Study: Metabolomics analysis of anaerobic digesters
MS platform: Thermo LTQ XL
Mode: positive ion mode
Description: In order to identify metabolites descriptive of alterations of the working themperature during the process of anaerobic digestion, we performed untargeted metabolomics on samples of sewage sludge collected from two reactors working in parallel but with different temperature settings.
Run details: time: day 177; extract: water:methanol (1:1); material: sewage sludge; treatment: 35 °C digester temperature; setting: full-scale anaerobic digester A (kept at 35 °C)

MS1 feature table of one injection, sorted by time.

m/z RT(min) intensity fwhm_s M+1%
658.091 11.01 2.1e4 29 -
410.929 11.02 5.1e4 12 -
435.009 11.02 2.4e4 10 -
328.954 11.02 1.6e4 8 -
311.095 11.02 1.5e4 9 -
268.188 11.02 1.2e4 10 -
268.975 11.04 2.2e4 13 -
164.029 11.04 1.7e4 4 -
104.977 11.05 6.1e4 9 -
187.032 11.05 1.6e4 8 -
186.991 11.07 1.1e5 5 -
82.945 11.07 4.1e4 34 -
286.118 11.07 3.7e4 6 -
679.017 11.07 3.1e4 5 -
595.197 11.07 3.0e4 8 -
65.012 11.07 3.0e4 12 -
258.131 11.07 2.5e4 7 -
164.947 11.07 2.5e4 30 -
105.010 11.07 1.5e4 11 -
99.360 11.07 1.1e4 5 -
146.018 11.08 2.6e5 24 -
254.983 11.08 2.5e4 14 -
463.626 11.10 3.7e4 18 -
180.987 11.10 2.4e4 10 -
80.948 11.13 1.6e5 53 -
104.976 11.14 3.9e4 6 -
105.002 11.14 2.1e4 16 -
186.990 11.15 1.0e5 5 -
268.097 11.15 2.7e4 10 -
351.009 11.15 2.4e4 7 -
246.951 11.17 4.8e4 27 -
268.103 11.17 2.7e4 12 -
105.003 11.17 2.7e4 14 -
279.159 11.17 1.2e4 13 -
268.993 11.18 6.3e4 10 -
450.649 11.18 5.8e4 15 54
308.088 11.18 3.3e4 7 -
186.977 11.18 2.1e4 15 -
173.788 11.18 2.1e4 41 -
495.087 11.18 1.9e4 13 -
453.082 11.18 1.9e4 36 -
262.981 11.20 1.0e5 106 -
62.981 11.20 3.9e4 13 -
268.979 11.20 2.6e4 13 -
81.987 11.20 2.3e4 17 -
287.116 11.21 9.4e4 16 14
128.953 11.21 5.5e4 44 -
576.086 11.21 4.6e4 33 -
530.981 11.21 2.7e4 50 -
268.984 11.21 1.9e4 10 -
262.091 11.21 1.7e4 8 -
328.954 11.21 1.3e4 9 -
494.083 11.23 1.3e5 51 -
426.989 11.23 4.4e4 13 -
452.637 11.23 2.4e4 9 -
285.975 11.24 2.7e4 19 -
106.971 11.24 2.5e4 42 -
240.109 11.24 2.1e4 17 -
186.987 11.26 3.4e4 12 -
186.992 11.27 9.9e4 10 -
268.098 11.27 4.2e4 4 -
104.999 11.29 5.2e4 11 -
426.986 11.29 2.9e4 36 -
121.974 11.29 2.2e4 37 -
443.629 11.29 1.6e4 7 -
344.984 11.30 9.4e4 57 -
375.250 11.30 2.0e4 41 -
99.360 11.30 1.3e4 16 -
106.086 11.30 1.2e4 4 -
82.945 11.31 3.4e4 21 -
451.151 11.31 3.1e4 13 -
597.172 11.31 2.7e4 28 -
484.123 11.31 1.3e4 6 -
62.981 11.33 2.5e4 32 -
392.095 11.33 2.0e4 37 -
101.071 11.33 1.5e4 5 -
254.982 11.33 1.2e4 7 -
464.624 11.34 1.1e4 9 -
287.116 11.36 1.3e5 9 -
330.064 11.36 1.5e4 10 -
535.084 11.37 1.8e4 6 -
368.973 11.37 1.2e4 7 -
452.634 11.39 4.9e4 11 -
74.096 11.39 3.9e4 14 -
524.623 11.39 3.2e4 14 -
471.613 11.39 2.5e4 25 -
308.102 11.40 5.7e4 11 -
448.978 11.40 5.2e4 53 -
332.074 11.40 4.1e4 39 -
615.183 11.40 3.4e4 25 -
320.094 11.40 2.9e4 7 -
463.625 11.40 2.8e4 24 -
308.080 11.40 1.3e4 8 -
187.004 11.42 1.8e4 11 -
326.065 11.43 4.1e4 15 -
391.102 11.43 2.6e4 49 -
331.075 11.43 2.4e4 8 -
186.991 11.45 6.7e4 6 -
331.081 11.45 6.0e4 45 -
286.120 11.45 2.7e4 30 -
286.123 11.45 1.8e4 8 -
170.128 11.45 8.9e3 9 -
308.089 11.46 3.9e4 17 -
428.054 11.46 3.7e4 40 -
451.647 11.46 2.3e4 15 -
98.918 11.46 1.7e4 11 -
391.284 11.46 1.1e4 11 -
412.080 11.48 2.2e5 62 12
390.099 11.48 2.0e5 76 -
366.975 11.48 1.3e5 51 -
483.622 11.48 3.7e4 20 61
260.928 11.48 3.2e4 14 -
286.107 11.48 3.2e4 31 -
104.108 11.48 2.3e4 10 -
242.961 11.48 1.8e4 8 -
551.354 11.48 1.3e4 8 -
348.050 11.48 1.3e4 18 -
218.033 11.48 1.3e4 9 -
123.092 11.49 2.2e4 8 -
142.939 11.49 2.2e4 17 -
311.095 11.49 2.2e4 25 -
388.036 11.49 1.9e4 19 -
453.635 11.49 1.3e4 11 -
82.026 11.50 5.6e4 20 -
165.109 11.50 2.5e4 20 -
77.071 11.50 1.4e4 13 -
104.996 11.52 4.5e4 8 -
268.101 11.52 1.8e4 11 -
510.060 11.52 1.3e4 8 -
99.360 11.52 1.1e4 4 -
371.079 11.53 3.7e4 3 -
123.091 11.53 3.3e4 15 -
286.970 11.53 2.8e4 29 -
203.972 11.53 2.6e4 49 -
495.088 11.53 2.1e4 5 -
277.061 11.53 1.7e4 11 -
186.976 11.53 1.3e4 5 -
594.204 11.55 4.1e4 34 -
360.958 11.55 2.3e4 15 -
414.077 11.55 1.8e4 38 -
491.608 11.55 1.8e4 7 -
326.067 11.56 7.3e4 14 -
192.141 11.56 7.2e4 25 -
594.206 11.56 3.3e4 12 -
213.090 11.56 9.7e3 14 -
93.809 11.56 9.1e3 9 -
452.634 11.58 3.3e4 18 -
104.976 11.58 3.0e4 20 -
463.628 11.58 2.9e4 9 -
613.148 11.58 1.4e4 6 -
461.123 11.58 1.2e4 8 -
105.007 11.59 2.6e4 4 -
326.068 11.61 6.9e4 19 -
288.117 11.61 2.4e4 34 -
308.102 11.62 3.8e4 7 -
82.945 11.62 2.8e4 23 -
286.106 11.62 2.1e4 25 -
156.041 11.64 2.4e4 17 -
330.062 11.64 1.7e4 9 -
609.175 11.65 7.1e4 26 -
204.967 11.65 4.2e4 31 -
611.172 11.65 2.7e4 5 -
308.087 11.65 2.6e4 14 -
453.136 11.65 2.4e4 18 -
106.971 11.65 1.9e4 26 -
567.328 11.65 1.7e4 25 -
460.621 11.65 1.6e4 22 -
451.616 11.65 1.5e4 11 -
464.952 11.65 1.4e4 9 -
308.933 11.65 1.1e4 25 -
96.921 11.67 4.1e4 23 -
308.103 11.67 2.9e4 13 -
120.963 11.67 2.9e4 5 -
458.638 11.67 2.7e4 9 -
367.978 11.67 1.6e4 18 -
187.003 11.67 1.5e4 7 -
464.623 11.67 1.3e4 14 -
342.931 11.67 9.6e3 5 -
510.056 11.68 1.7e4 49 -
136.940 11.69 2.8e5 12 -
593.201 11.69 1.6e5 60 -
346.051 11.69 9.8e4 53 13
451.646 11.69 2.7e4 6 -
82.945 11.69 1.3e4 6 -
435.250 11.69 1.2e4 16 -
269.099 11.71 1.1e4 6 -
122.964 11.72 8.0e4 48 -
300.946 11.72 6.2e4 39 -
406.072 11.72 5.6e4 30 -
104.989 11.72 4.0e4 8 -
352.005 11.72 2.7e4 5 -
308.087 11.72 2.4e4 14 -
382.949 11.72 2.3e4 32 -
268.099 11.72 1.5e4 5 -
81.987 11.74 7.8e4 45 -
451.151 11.74 2.4e4 21 -
324.076 11.75 1.8e4 11 -
121.969 11.77 2.8e4 12 -
220.941 11.77 1.9e4 47 -
186.998 11.78 3.1e4 11 -
